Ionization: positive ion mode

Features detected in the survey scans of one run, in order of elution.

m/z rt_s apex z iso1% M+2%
529.309 120 7.6e3 1 30 -
433.759 120 7.0e3 2 48 -
557.796 120 6.9e3 2 52 -
516.741 120 6.7e3 2 57 -
390.171 120 6.3e3 3 41 -
505.276 120 5.9e3 - - -
584.757 120 4.8e3 2 61 -
453.242 120 4.3e3 - - -
551.288 120 4.2e3 - - -
377.522 121 2.4e4 3 60 -
381.706 121 5.4e3 - - -
129.978 121 4.1e3 - - -
303.168 121 4.1e3 - - -
198.939 121 1.7e4 - - -
273.955 121 1.2e4 - - -
188.917 121 1.1e4 - - -
231.907 121 1.0e4 - - -
77.038 121 9.8e3 - - -
151.034 121 9.6e3 - - -
216.949 121 4.8e3 - - -
374.878 121 1.5e4 3 61 -
167.013 121 1.4e4 - - -
340.698 121 1.0e4 2 34 -
426.571 122 5.0e3 3 81 -
427.222 122 5.0e3 2 47 -
272.159 122 4.5e3 - - -
358.867 122 1.1e4 3 63 -
185.023 122 6.6e3 - - -
537.802 122 5.4e3 - - -
118.122 122 4.9e3 - - -
452.744 122 4.4e3 - - -
352.701 122 4.3e3 - - -
348.101 122 1.5e4 - - -
407.169 122 6.3e3 3 69 -
218.151 122 5.3e3 - - -
472.239 123 1.1e4 - - -
358.156 123 6.4e3 - - -
377.165 123 4.8e3 - - -
176.553 123 4.4e3 - - -
376.173 123 2.4e4 - - -
311.125 123 8.4e3 - - -
243.133 124 9.4e3 - - -
302.170 124 8.8e3 - - -
659.796 124 8.3e3 2 59 -
432.901 124 7.0e3 - - -
452.849 124 5.3e3 - - -
310.656 124 6.3e3 - - -
368.875 124 1.9e4 3 62 -
286.175 124 1.0e4 - - -
552.806 124 6.7e3 2 100 -
394.234 124 6.6e3 - - -
427.541 124 5.1e3 3 67 -
539.797 125 1.6e4 2 57 -
372.850 125 7.5e3 - - -
375.789 125 5.3e3 - - -
558.778 125 4.9e3 2 53 -
569.286 125 4.7e3 - - -
218.974 125 4.2e3 - - -
394.733 125 5.7e3 2 62 -
331.196 125 4.3e3 - - -
541.746 126 9.7e3 2 48 -
375.224 126 8.7e3 - - -
449.222 126 4.1e3 - - -
508.779 126 1.6e4 2 49 -
316.186 126 1.1e4 1 22 -
255.945 126 9.8e3 - - -
381.171 126 8.5e3 - - -
372.684 126 5.6e3 - - -
384.181 126 5.6e3 - - -
527.750 126 4.4e3 - - -
435.577 126 1.5e4 3 67 -
652.860 126 4.7e3 - - -
448.230 126 4.7e3 - - -
302.514 126 4.4e3 - - -
220.117 127 9.8e3 - - -
203.138 127 4.9e3 - - -
195.122 127 1.2e4 - - -
233.077 127 1.1e4 - - -
305.859 127 5.2e3 3 55 -
117.039 127 4.2e3 - - -
364.201 127 1.2e4 3 62 -
521.474 127 1.1e4 2 66 -
479.793 127 4.6e3 - - -
465.256 127 4.1e3 2 59 -
512.738 127 2.2e4 - - -
682.310 127 1.6e4 3 112 -
521.722 127 1.2e4 - - -
409.992 127 1.1e4 - - -
409.791 127 9.7e3 - - -
410.198 127 7.5e3 - - -
643.964 127 6.9e3 3 117 -
483.220 127 6.4e3 2 48 -
483.471 127 5.4e3 - - -
694.960 127 5.0e3 3 123 -
272.933 128 5.3e3 - - -
189.122 128 4.7e3 - - -
402.213 128 4.3e3 - - -
502.770 128 4.1e3 2 68 -
299.189 128 9.4e3 2 31 -
281.147 128 7.0e3 - - -
